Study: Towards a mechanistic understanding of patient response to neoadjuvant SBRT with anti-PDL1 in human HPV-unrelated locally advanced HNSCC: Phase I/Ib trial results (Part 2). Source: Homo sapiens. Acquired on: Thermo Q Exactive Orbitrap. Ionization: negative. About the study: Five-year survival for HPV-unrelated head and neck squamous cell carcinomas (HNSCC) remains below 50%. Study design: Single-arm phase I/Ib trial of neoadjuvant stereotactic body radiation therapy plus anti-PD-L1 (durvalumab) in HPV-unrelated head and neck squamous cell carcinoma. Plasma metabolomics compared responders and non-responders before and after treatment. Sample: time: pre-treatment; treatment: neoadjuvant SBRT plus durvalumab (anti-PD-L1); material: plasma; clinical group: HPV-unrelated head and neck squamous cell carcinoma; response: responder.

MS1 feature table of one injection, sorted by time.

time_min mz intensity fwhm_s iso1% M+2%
3.90 329.030 3.1e4 26 - -
3.90 240.081 2.3e4 5 - -
3.90 273.942 1.9e4 8 - -
3.90 176.935 1.8e4 10 - -
3.90 293.997 1.5e4 9 - -
3.90 339.796 1.3e4 11 - -
3.90 165.055 7.6e3 4 - -
3.90 196.894 5.3e4 9 - -
3.90 214.859 3.8e4 12 - -
3.90 171.910 2.4e4 6 - -
3.90 312.927 2.1e4 17 - -
3.90 80.010 1.8e4 10 - -
3.90 334.797 1.7e4 9 - -
3.90 214.073 1.6e4 4 - -
3.90 414.887 1.2e4 8 - -
3.90 408.888 7.7e3 3 - -
3.91 215.009 8.8e4 17 - -
3.92 256.846 1.7e4 18 - -
3.93 290.945 1.0e5 10 13 -
3.93 176.894 7.6e3 2 - -
3.93 220.913 7.1e3 4 - -
3.94 184.954 1.4e5 9 - -
3.94 66.016 7.1e4 21 - -
3.94 140.964 2.8e4 9 - -
3.94 218.852 2.1e4 11 - -
3.94 340.796 1.9e4 14 - -
3.94 526.761 1.7e4 17 - -
3.94 98.965 1.5e4 11 - -
3.94 338.795 1.4e4 13 - -
3.94 316.779 1.7e4 8 - -
3.94 273.883 1.2e4 19 - -
3.94 215.092 9.7e3 4 - -
3.95 199.850 8.8e3 6 - -
3.96 140.001 9.3e3 5 - -
3.97 200.949 3.0e4 10 - -
3.97 226.830 2.5e4 9 - -
3.97 66.010 1.7e4 9 - -
3.97 236.817 1.2e4 4 - -
3.97 730.697 1.1e4 9 - -
3.97 232.978 1.1e4 24 - -
3.97 318.899 1.1e4 5 - -
3.97 144.976 1.0e4 5 - -
3.97 182.959 9.9e3 7 - -
3.97 142.978 9.1e3 6 - -
3.98 285.083 8.6e4 18 - -
3.98 217.853 8.4e4 11 - -
3.98 440.860 6.6e4 22 - -
3.98 138.889 5.8e4 14 - -
3.98 244.939 4.4e4 10 - -
3.98 426.022 3.7e4 17 - -
3.98 96.976 3.6e4 33 - -
3.98 234.819 3.4e4 6 - -
3.98 346.993 3.1e4 19 - -
3.98 174.946 3.1e4 31 - -
3.98 292.837 2.8e4 6 - -
3.98 398.849 2.1e4 16 - -
3.98 125.899 1.7e4 8 - -
3.98 185.954 1.6e4 8 - -
3.98 158.949 1.3e4 13 - -
3.98 129.044 1.3e4 22 - -
3.98 91.002 1.1e4 4 - -
3.98 122.974 1.0e4 32 - -
3.98 218.963 1.0e4 6 - -
3.98 187.888 9.5e3 21 - -
3.98 166.890 9.2e3 8 - -
3.98 104.034 7.6e3 2 - -
3.98 118.028 7.6e3 4 - -
3.98 130.058 7.2e3 4 - -
3.98 110.071 9.6e3 21 - -
3.98 116.078 8.3e3 4 - -
3.98 125.059 7.9e3 3 - -
4.00 144.110 7.0e3 3 - -
4.01 505.988 3.5e4 21 - -
4.01 200.858 1.1e4 8 - -
4.01 211.073 8.4e3 4 - -
4.02 172.070 9.1e3 7 - -
4.03 131.060 1.1e4 10 - -
4.03 108.038 1.0e4 11 - -
4.04 191.093 2.0e4 10 - -
4.04 146.045 1.2e4 14 - -
4.04 273.023 8.5e3 5 - -
4.04 239.104 7.9e3 3 - -
4.05 164.010 1.5e4 19 - -
4.05 178.972 1.4e4 20 - -
4.05 188.887 1.1e4 21 - -
4.05 195.905 1.4e5 17 23 -
4.05 192.910 4.5e4 18 - -
4.06 131.035 1.4e5 12 - -
4.06 213.001 1.0e5 16 - -
4.06 176.983 8.6e4 12 - -
4.06 100.984 7.6e4 23 - -
4.06 175.061 7.2e4 15 - -
4.06 190.073 2.5e4 11 - -
4.06 295.004 1.9e4 9 - -
4.06 248.978 1.9e4 11 - -
4.06 168.077 1.7e4 18 - -
4.06 142.019 1.7e4 11 - -
4.06 434.724 1.6e4 13 - -
4.06 220.913 1.5e4 11 - -
4.06 228.088 1.4e4 12 - -
4.06 169.011 1.4e4 12 - -
4.06 696.744 1.4e4 17 - -
4.06 198.965 1.3e4 11 - -
4.06 190.887 1.3e4 24 - -
4.06 219.088 1.2e4 22 - -
4.06 200.057 1.2e4 11 - -
4.06 164.065 1.1e4 9 - -
4.06 149.082 9.1e3 6 - -
4.06 338.988 9.0e3 2 - -
4.06 197.082 8.9e3 3 - -
4.07 99.005 1.2e5 20 - -
4.07 149.046 7.0e4 14 - -
4.07 156.920 5.6e4 18 - -
4.07 189.077 5.6e4 13 - -
4.07 272.883 5.5e4 18 - -
4.07 173.046 3.6e4 13 - -
4.07 202.073 3.2e4 12 - -
4.07 74.960 3.1e4 18 - -
4.07 181.008 2.2e4 8 - -
4.07 96.044 2.1e4 30 - -
4.07 147.055 2.0e4 15 - -
4.07 214.073 2.0e4 11 - -
4.07 162.077 2.0e4 6 - -
4.07 143.035 1.9e4 21 - -
4.07 184.915 1.9e4 12 - -
4.07 160.062 1.7e4 18 - -
4.07 176.082 1.7e4 16 - -
4.07 270.960 1.7e4 14 - -
4.07 204.088 1.5e4 16 - -
4.07 180.925 1.5e4 10 - -
4.07 118.950 1.3e4 17 - -
4.07 230.104 1.3e4 8 - -
4.07 176.057 1.2e4 11 - -
4.07 117.019 1.2e4 5 - -
4.07 155.035 1.2e4 14 - -
4.07 255.100 1.2e4 3 - -
4.07 141.054 1.2e4 13 - -
4.07 154.927 1.2e4 25 - -
4.07 158.054 1.2e4 9 - -
4.07 184.874 1.2e4 7 - -
4.07 181.072 1.2e4 14 - -
4.07 634.743 1.1e4 13 - -
4.07 207.088 1.1e4 13 - -
4.07 135.038 1.1e4 16 - -
4.07 149.071 1.1e4 9 - -
4.07 196.868 9.9e3 9 - -
4.07 101.974 9.9e3 23 - -
4.07 140.001 9.4e3 2 - -
4.07 108.027 8.5e3 4 - -
4.07 152.034 8.1e3 7 - -
4.07 242.104 7.7e3 4 - -
4.07 174.886 1.6e4 18 - -
4.08 232.083 8.2e3 12 - -
4.08 156.990 7.1e3 3 - -
4.09 166.993 4.9e4 10 - -
4.09 204.970 2.7e4 7 - -
4.09 116.971 2.6e4 11 - -
4.09 234.983 2.0e4 13 - -
4.09 108.044 1.7e4 28 - -
4.09 150.961 1.7e4 7 - -
4.09 188.057 1.3e4 19 - -
4.09 119.043 1.2e4 19 - -
4.09 217.072 1.2e4 23 - -
4.09 178.962 1.2e4 18 - -
4.09 151.069 1.2e4 12 - -
4.09 164.963 8.9e3 10 - -
4.09 222.936 8.8e3 7 - -
4.09 253.217 6.9e3 4 - -
4.09 148.050 1.9e5 17 8 -
4.09 134.972 1.3e5 13 - -
4.09 163.061 1.3e5 16 - -
4.09 152.977 7.9e4 10 - -
4.09 102.955 6.1e4 13 - -
4.09 162.959 4.9e4 8 - -
4.09 190.954 4.6e4 9 - -
4.09 138.909 3.7e4 24 - -
4.09 83.032 3.7e4 26 - -
4.09 164.956 3.6e4 13 - -
4.09 280.989 2.9e4 12 - -
4.09 178.902 2.3e4 11 - -
4.09 122.966 2.0e4 6 - -
4.09 680.749 1.9e4 13 - -
4.09 188.938 1.9e4 7 - -
4.09 131.043 1.7e4 16 - -
4.09 153.066 1.7e4 19 - -
4.09 146.054 1.7e4 21 - -
4.09 158.035 1.6e4 14 - -
4.09 94.924 1.6e4 17 - -
4.09 228.931 1.5e4 9 - -
4.09 207.945 1.5e4 18 - -
4.09 124.058 1.5e4 25 - -
4.09 76.957 1.4e4 17 - -
4.09 123.066 1.2e4 13 - -
4.09 208.920 1.2e4 5 - -
4.09 114.988 1.1e4 11 - -
4.09 166.956 1.1e4 4 - -
4.09 128.979 1.1e4 12 - -
4.09 182.988 9.9e3 10 - -
4.09 93.021 8.9e3 3 - -
4.09 214.004 7.3e3 4 - -
